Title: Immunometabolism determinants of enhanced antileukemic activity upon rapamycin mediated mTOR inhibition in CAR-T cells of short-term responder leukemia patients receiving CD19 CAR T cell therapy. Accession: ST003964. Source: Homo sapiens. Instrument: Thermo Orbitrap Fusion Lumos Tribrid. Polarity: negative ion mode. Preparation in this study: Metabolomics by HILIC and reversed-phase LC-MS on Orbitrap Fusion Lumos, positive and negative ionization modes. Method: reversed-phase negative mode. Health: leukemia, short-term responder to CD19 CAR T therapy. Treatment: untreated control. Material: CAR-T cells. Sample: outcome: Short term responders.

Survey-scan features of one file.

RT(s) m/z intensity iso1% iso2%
102 167.0211 9.0e5 - -
102 358.9881 8.1e5 18 -
102 196.1431 7.7e5 10 -
102 362.0508 9.0e6 11 2
102 231.9676 5.9e6 5 1
102 201.0381 3.7e6 12 -
102 243.9680 2.9e6 9 3
102 135.0312 1.9e6 5 -
103 347.0400 4.2e6 10 2
103 213.8893 1.4e6 - -
103 157.0119 1.1e6 5 -
103 215.8862 9.3e5 - -
103 146.9831 8.7e5 - -
104 233.9469 9.9e5 5 -
104 147.0299 7.8e5 - -
107 195.0448 8.4e7 7 2
107 293.9620 5.6e6 - -
107 444.0088 4.6e6 16 5
107 413.0793 3.3e6 13 5
107 194.0393 2.4e6 - -
107 114.0276 1.9e6 5 -
107 565.0478 1.8e6 - -
107 283.9331 1.7e6 5 32
107 188.9802 1.6e6 - -
107 113.0213 1.6e6 - -
107 465.9907 1.3e6 20 6
107 294.9698 1.1e6 8 13
108 191.0202 6.4e6 6 2
111 114.9893 7.9e5 - -
113 112.9853 2.0e8 2 -
113 226.9785 1.4e7 5 1
113 212.9109 7.7e5 - -
114 248.9604 4.5e6 4 1
114 384.9355 7.8e5 7 4
114 507.8756 2.7e6 11 2
114 439.8885 1.0e6 11 4
115 429.8596 1.3e6 10 31
115 411.8936 1.3e6 10 -
115 112.9806 1.2e6 - -
116 353.8405 1.2e6 6 16
116 112.9917 7.8e5 - -
116 643.8512 7.7e5 14 3
116 351.8435 1.9e6 - -
116 112.9902 1.7e6 - -
116 275.8241 1.3e6 - -
117 273.8272 1.5e6 - -
120 128.0352 2.2e7 6 1
120 196.0228 1.0e6 7 -
120 288.8770 9.9e5 6 99
120 272.9578 9.0e5 5 -
120 279.0598 8.4e5 13 -
124 606.0749 3.2e6 - -
126 611.1449 3.6e6 24 10
126 235.9261 4.4e6 5 2
126 225.8974 1.2e6 3 32
126 198.9363 1.1e6 - -
126 215.8685 1.1e6 - -
126 145.9308 8.8e5 3 -
126 117.9286 7.8e5 - -
127 207.9311 1.3e6 - -
127 205.8398 1.2e6 3 92
131 265.9668 2.3e6 7 -
132 197.8080 2.3e6 3 46
132 195.8110 1.8e6 - -
133 297.0147 9.2e5 7 53
133 121.0443 7.6e7 5 1
133 265.0781 6.7e6 10 2
133 296.0077 6.4e6 - -
133 281.8860 4.1e6 5 92
133 245.9093 2.2e6 4 61
133 220.9695 1.7e6 8 -
133 285.8800 1.2e6 5 10
133 440.0416 1.1e6 16 4
133 239.9437 8.8e5 10 36
134 120.0387 1.4e6 - -
136 117.0193 1.2e6 4 -
140 207.8368 1.2e6 - -
141 205.8398 1.3e6 - -
141 215.8685 1.1e6 - -
141 225.8974 1.0e6 - -
148 207.9311 1.3e6 - -
148 145.9309 8.9e5 - -
150 235.9261 4.6e6 - -
187 267.0734 2.6e6 11 1
206 190.9285 8.0e5 - -
241 112.9857 1.9e6 - -
241 116.9285 2.1e6 - -
246 112.9857 2.0e6 - -
264 112.9857 1.9e6 - -
264 116.9285 1.9e6 - -
268 116.9286 1.9e6 - -
290 112.9857 2.0e6 - -
296 112.9857 2.0e6 - -
296 116.9286 1.7e6 - -
309 116.9286 1.7e6 - -
310 112.9857 2.1e6 - -
316 165.0751 4.3e6 9 -
316 233.0625 1.5e6 - -
316 431.0814 1.1e6 18 20
316 550.1512 9.8e5 41 9
316 716.2334 1.6e6 37 8
317 430.0746 1.2e6 - -
317 596.1569 1.1e6 29 6
318 319.0133 1.1e6 13 2
378 112.9857 1.9e6 - -
378 116.9286 1.3e6 - -
385 116.9286 1.3e6 - -
386 112.9857 2.0e6 - -
415 116.9286 1.2e6 - -
417 112.9857 2.0e6 - -
444 327.1280 1.0e6 15 -
474 116.9286 1.0e6 - -
491 112.9857 2.0e6 - -
499 198.9364 2.6e6 - -
499 112.9857 2.0e6 - -
499 116.9286 1.0e6 - -
522 112.9856 2.0e6 - -
533 218.1034 1.0e6 9 -
537 174.9561 9.0e5 - -
546 259.0034 9.1e5 - -
547 387.0581 9.4e5 8 6
548 151.0704 2.3e8 0 1
548 150.0684 1.0e7 - -
548 173.0526 9.2e6 - -
548 106.0775 8.2e6 - -
548 356.0605 5.5e6 29 2
548 341.0959 1.4e6 - -
548 219.0581 1.2e6 - -
548 325.1308 5.3e6 - -
548 347.1128 3.6e6 - -
548 365.0760 2.4e6 7 7
548 530.1204 1.2e6 6 3
549 369.0946 1.1e6 - -
549 116.9285 1.0e6 - -
549 313.9095 9.3e5 - -
549 311.9126 8.7e5 - -
549 275.9356 8.2e5 - -
550 295.9932 1.1e6 - -
556 198.9364 1.9e6 - -
560 112.9856 2.1e6 - -
564 112.9856 2.1e6 - -
567 116.9286 9.7e5 - -
572 112.9856 2.3e6 - -
581 116.9286 1.1e6 - -
584 112.9856 2.1e6 - -
584 116.9286 1.1e6 - -
591 116.9285 1.2e6 - -
592 112.9856 2.2e6 - -
596 112.9856 2.2e6 - -
599 116.9285 1.3e6 - -
601 112.9856 2.3e6 - -
601 178.0510 1.1e6 10 -
606 116.9285 1.5e6 - -
624 235.9261 3.3e6 - -
626 165.0751 7.6e5 10 -
628 207.9311 7.6e5 - -
629 116.9285 1.9e6 - -
633 112.9856 2.8e6 - -
639 112.9856 3.1e6 - -
639 173.0819 1.8e6 8 -
645 112.9856 3.3e6 - -
651 116.9285 2.1e6 - -
656 112.9856 2.9e6 - -
656 171.0663 3.8e6 9 -
656 127.0765 8.9e5 8 -
663 116.9285 2.2e6 - -
669 116.9285 2.2e6 - -
669 187.0976 4.7e6 10 -
671 112.9856 3.2e6 - -
676 112.9856 3.1e6 - -
676 116.9285 2.3e6 - -
679 174.9561 1.0e6 - -
679 116.9285 2.5e6 - -
680 227.0926 1.0e6 12 -
684 214.1448 9.9e5 12 -
687 353.0488 3.1e6 21 5
688 116.9285 2.4e6 - -
692 112.9856 3.5e6 - -
692 228.9939 9.4e5 - -
695 112.9856 3.5e6 - -
697 116.9285 2.6e6 - -
698 201.1132 3.6e6 11 -
700 116.9285 2.7e6 - -
705 112.9856 3.2e6 - -
705 116.9285 2.9e6 - -
705 241.0105 9.0e5 7 -
707 116.9285 3.0e6 - -
708 299.1864 8.6e5 17 -
709 228.1605 4.4e6 14 -
709 112.9856 3.2e6 - -
714 116.9286 3.2e6 - -
715 112.9856 3.5e6 - -
715 259.0010 1.4e6 8 -
718 112.9856 3.5e6 - -
718 116.9285 3.2e6 - -
720 228.9909 1.2e6 - -
721 112.9856 3.5e6 - -
723 215.1287 3.8e6 12 -
725 247.0008 1.4e6 - -
726 116.9285 3.5e6 - -
729 112.9856 3.7e6 - -
730 116.9285 3.7e6 - -
733 242.1762 2.3e7 14 1
733 310.1637 1.0e6 - -
734 116.9285 4.0e6 - -
734 112.9856 3.7e6 - -
736 261.0572 1.5e6 10 -
737 112.9856 3.8e6 - -
739 279.0071 2.0e6 7 -
741 274.9953 7.6e5 - -
742 116.9285 4.2e6 - -
742 223.0000 1.2e6 - -
745 116.9285 4.8e6 - -
745 273.0166 1.1e6 9 -
745 192.9894 1.1e6 - -
746 229.1445 2.2e6 14 9
746 246.9812 1.6e6 6 -
747 303.2179 7.7e5 19 -
748 112.9856 3.9e6 - -
749 281.1756 1.1e6 19 -
750 264.9914 3.1e6 7 -
750 238.9948 1.0e6 - -
750 218.9884 1.0e6 - -
750 116.9285 4.8e6 - -
750 220.9843 8.0e5 - -
753 112.9856 4.2e6 - -
753 296.9979 2.3e6 6 -
756 116.9285 5.0e6 - -
758 112.9856 3.9e6 3 -
758 116.9285 5.2e6 - -
758 186.9988 8.0e5 - -
758 324.9923 8.0e5 - -
760 278.9877 1.3e6 - -
761 112.9856 3.9e6 - -
761 305.0230 1.1e6 - -
762 207.1026 8.9e5 - -
763 116.9285 5.3e6 - -
764 276.9914 1.2e6 - -
764 229.0093 7.9e5 - -
764 116.9285 5.7e6 - -
764 214.9937 8.5e5 - -
767 265.1477 3.2e6 - -
767 240.9906 2.5e6 - -
767 193.0870 1.7e6 12 -
767 329.0039 9.5e5 - -
767 116.9285 5.7e6 - -
767 243.1601 2.7e6 13 -
767 291.0074 2.1e6 9 -
767 283.0009 1.1e6 - -
768 285.2070 2.9e6 18 -
768 319.0020 9.8e5 - -
770 303.0073 8.0e5 - -
770 256.9854 3.4e6 6 30
771 287.0125 8.6e5 - -
772 116.9285 5.9e6 - -
772 333.0176 7.8e5 - -
773 305.0034 1.4e6 - -
773 361.0103 1.1e6 - -
773 253.1445 8.7e5 - -
775 356.9987 1.5e6 9 -
775 272.9969 8.8e5 - -
776 320.9980 1.3e6 - -
776 270.2073 9.8e5 - -
777 116.9285 6.2e6 - -
777 300.9918 1.1e6 - -
779 331.2490 5.7e6 19 -
779 323.0136 1.9e6 - -
779 337.0292 1.1e6 - -
779 335.0136 7.9e5 - -
780 284.9969 8.9e5 - -
780 336.9925 8.9e5 - -
780 314.9887 1.8e6 - -
781 447.1344 1.7e6 - -
782 346.9947 8.9e5 - -
783 274.9759 2.0e6 - -
783 116.9285 6.7e6 - -
783 311.1688 1.1e6 - -
785 379.0008 1.1e6 - -
786 116.9285 6.8e6 - -
787 309.1709 1.9e6 17 -
788 353.0041 9.3e5 - -
788 338.9884 9.1e5 - -
788 236.1054 2.7e6 13 -
788 221.1547 1.9e6 15 -
788 279.1598 1.1e6 - -
788 361.1633 9.1e5 - -
788 257.1758 8.4e5 - -
788 204.9893 7.9e5 - -
789 293.1760 8.9e6 18 -
789 325.0097 1.2e6 - -
789 374.9893 1.2e6 - -
789 369.0353 7.8e5 - -
790 207.1390 3.3e6 14 -
790 283.1913 7.6e5 - -
790 191.1078 1.7e6 14 -
792 357.0161 7.8e5 - -
793 116.9285 7.4e6 - -
793 374.2446 2.9e6 22 -
793 420.2506 1.4e6 23 -
794 337.0098 1.1e6 - -
794 332.9982 8.9e5 - -
794 298.9942 8.9e5 - -
794 317.0039 8.4e5 - -
795 308.9980 1.6e6 - -
795 309.1710 1.5e6 19 -
796 355.0197 1.7e6 - -
796 397.0107 9.0e5 - -
796 395.2436 1.3e6 27 -
797 341.0040 1.7e6 11 -
797 285.2070 1.0e6 22 -
797 411.0079 8.2e5 - -
798 116.9285 7.5e6 - -
799 322.9942 1.2e6 - -
799 343.0004 1.1e6 - -
799 417.0171 9.2e5 - -
799 370.9946 8.7e5 - -
802 363.0075 8.4e5 - -
802 239.1289 1.9e6 14 -
802 195.1390 9.8e5 - -
805 375.0068 9.7e5 - -
805 116.9285 8.3e6 - -
805 385.0103 8.4e5 - -
805 377.0044 8.1e5 - -
805 395.0138 7.6e5 - -
806 355.0003 1.3e6 - -
807 313.2387 1.5e6 22 -
807 431.1841 7.3e6 21 4
807 421.1556 8.6e5 - -
808 471.0081 8.5e5 - -
809 293.1763 3.4e6 18 -
810 285.2070 1.7e6 17 -
810 194.0823 3.5e6 10 -
812 435.0077 1.0e6 - -
813 419.0140 7.8e5 - -
814 415.0018 9.4e5 - -
815 449.0235 7.6e5 - -
817 372.9911 7.9e5 - -
818 116.9285 8.6e6 - -
819 655.1484 1.7e6 27 -
823 116.9285 9.0e6 - -
829 116.9285 9.2e6 - -
832 116.9285 9.6e6 - -
838 116.9285 9.6e6 - -
841 524.2782 3.7e6 31 -
844 500.2783 8.5e6 28 5
846 239.0674 1.2e6 - -
850 116.9285 1.0e7 - -
852 116.9285 1.0e7 - -
852 526.2938 3.1e6 30 -
853 233.1547 1.6e6 17 -
854 288.9410 7.8e5 - -
854 286.9439 7.7e5 - -
856 221.1547 2.0e6 15 -
856 327.2543 1.0e6 20 -
860 804.5758 2.5e6 - -
862 528.2732 9.4e5 - -
865 526.2939 8.5e5 25 -
867 830.5914 1.2e6 - -
867 805.5794 1.1e6 - -
868 116.9285 1.0e7 - -
872 116.9285 1.1e7 - -
874 116.9285 1.1e7 - -
877 372.1429 8.2e5 - -
878 528.3095 2.4e6 27 -
878 478.2940 1.5e6 30 -
879 250.1448 2.4e6 16 -
890 249.1496 1.2e6 - -
897 369.3009 1.4e6 22 -
902 116.9285 1.1e7 - -
905 339.2905 1.0e6 21 -
907 116.9285 1.0e7 - -
911 116.9285 1.1e7 - -
920 293.1793 3.2e6 - -
923 116.9285 1.2e7 - -
929 116.9285 1.2e7 - -
930 182.9886 1.2e7 4 -
930 228.9940 3.3e6 - -
931 116.9285 1.2e7 - -
932 321.2107 1.2e6 17 -
935 411.3483 1.4e6 28 -
937 144.9235 7.6e6 - -
938 116.9285 1.2e7 - -
939 134.8946 1.5e6 - -
940 116.9285 1.5e7 - -
940 115.9207 7.1e6 - -
940 117.9286 1.7e6 - -
940 173.0455 1.4e6 - -
940 465.4313 9.6e5 36 -
940 144.9235 9.1e6 - -
945 381.3374 1.0e6 31 -
946 223.0284 9.0e5 - -
946 239.0597 8.1e5 - -
947 144.9234 8.6e6 - -
948 298.9431 1.2e7 - -
950 387.0260 1.1e6 - -
956 144.9234 8.9e6 - -
956 100.9336 8.0e6 - -
957 326.9888 1.1e6 - -
960 116.9285 1.3e7 - -
960 115.9207 8.2e6 - -
